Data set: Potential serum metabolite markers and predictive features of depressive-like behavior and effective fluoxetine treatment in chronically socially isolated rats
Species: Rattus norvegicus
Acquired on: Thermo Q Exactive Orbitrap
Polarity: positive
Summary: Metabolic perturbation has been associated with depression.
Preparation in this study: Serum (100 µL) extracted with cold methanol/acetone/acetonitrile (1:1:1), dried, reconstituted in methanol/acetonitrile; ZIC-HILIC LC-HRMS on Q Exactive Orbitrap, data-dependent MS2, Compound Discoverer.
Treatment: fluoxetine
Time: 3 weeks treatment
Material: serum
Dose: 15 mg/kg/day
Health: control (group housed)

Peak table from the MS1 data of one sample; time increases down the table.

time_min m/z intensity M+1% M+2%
28.99 104.1068 1.3e6 - -
28.99 83.0393 8.2e4 - -
28.99 131.5334 4.0e4 - -
28.99 356.3514 3.3e4 - -
28.99 241.0013 2.4e4 - -
29.05 60.0446 1.4e6 3 2
29.05 84.0806 7.7e5 - -
29.05 74.0963 4.5e5 - -
29.05 370.3672 2.0e5 28 -
29.05 368.3516 9.9e4 - -
29.05 172.9560 8.6e4 - -
29.05 758.5666 4.1e4 - -
29.05 94.0650 3.9e4 - -
29.05 133.0632 3.6e4 - -
29.05 130.0497 2.8e4 - -
29.05 124.0887 2.8e4 - -
29.05 109.0222 2.4e4 - -
29.05 83.0866 2.0e4 - -
29.05 382.3304 1.8e4 - -
29.11 84.0573 9.6e5 - -
29.11 101.0708 2.0e5 - -
29.11 101.0725 3.3e4 - -
29.11 282.2783 2.1e4 - -
29.17 88.0391 5.2e5 - -
29.17 133.0793 2.0e4 - -
29.23 83.0684 1.3e5 - -
29.34 83.0401 7.3e4 - -
29.40 83.0503 5.4e4 - -
29.40 215.9795 3.2e4 - -
29.40 369.3541 2.4e4 - -
29.40 340.3203 2.1e4 - -
29.45 118.0861 7.1e5 - -
29.45 342.3359 4.2e5 24 -
29.45 366.3358 2.2e5 24 -
29.45 390.3359 1.2e5 26 -
29.45 83.0703 6.1e4 - -
29.51 88.0391 5.7e5 - -
29.51 82.0480 2.7e5 - -
29.51 72.0808 1.3e5 9 -
29.51 118.1224 1.0e5 - -
29.51 83.0806 5.6e4 - -
29.51 83.0754 2.8e4 - -
29.69 83.0582 5.5e5 - -
29.74 84.0573 7.1e5 - -
29.98 88.0392 5.0e5 - -
29.98 133.0632 2.5e4 - -
30.22 84.0573 4.0e5 - -
30.22 74.0964 3.0e5 - -
30.22 81.0471 3.7e4 - -
30.33 83.0578 4.7e5 - -
30.33 84.0573 4.2e5 - -
30.33 61.0398 4.1e5 - -
30.45 104.1068 1.1e6 - -
30.45 130.0861 3.9e5 - -
30.45 74.0964 3.8e5 - -
30.45 82.0480 2.5e5 - -
30.45 83.0806 3.6e4 - -
30.45 133.0632 1.9e4 - -
30.51 146.9801 4.5e5 - -
30.51 61.0398 4.1e5 - -
30.51 96.0573 2.0e4 - -
30.69 83.0525 7.5e4 - -
30.75 83.0804 3.3e4 - -
30.86 108.0680 3.7e5 - -
30.86 83.0682 5.6e4 - -
30.86 133.0631 2.0e4 - -
30.92 118.0861 6.1e5 - -
30.92 64.0160 1.6e5 - -
30.98 74.0964 3.8e5 - -
30.98 83.0628 3.2e5 - -
30.98 98.0599 2.2e5 - -
31.04 83.0801 4.2e4 - -
31.10 61.0398 3.9e5 2 -
31.16 133.0631 2.0e4 - -
31.16 100.0788 1.8e4 - -
31.22 60.0446 4.2e5 - -
31.28 60.0446 3.5e5 - -
31.34 130.0861 3.8e5 - -
31.34 83.0685 4.6e4 - -
31.40 84.0573 3.8e5 - -
31.45 104.1068 9.1e5 - -
31.45 74.0964 3.8e5 - -
31.51 130.0861 3.4e5 - -
31.51 133.0631 2.1e4 - -
31.63 60.0446 4.0e5 - -
31.63 83.0512 4.8e4 - -
31.63 83.0805 3.8e4 - -
31.63 106.0524 3.0e4 - -
31.69 61.0398 3.2e5 - -
31.81 74.0965 3.0e5 - -
31.87 83.0686 6.3e4 - -
31.87 391.3394 2.3e4 - -
31.93 108.0680 2.9e5 - -
31.93 70.0652 4.0e4 - -
32.17 60.0446 4.1e5 - -
32.22 104.1068 8.7e5 - -
32.22 130.0861 4.3e5 - -
32.22 106.0524 3.1e4 - -
32.28 84.0573 4.4e5 - -
32.28 61.0398 3.7e5 - -
32.28 108.0680 3.5e5 - -
32.28 158.1173 3.3e4 - -
32.34 60.0446 4.8e5 - -
32.34 82.0481 2.1e5 - -
32.34 67.0417 1.5e5 - -
32.34 118.1225 7.6e4 - -
32.46 129.1385 2.4e4 - -
32.52 83.0414 3.6e4 - -
32.58 67.0417 1.3e5 - -
32.64 83.0681 6.3e4 - -
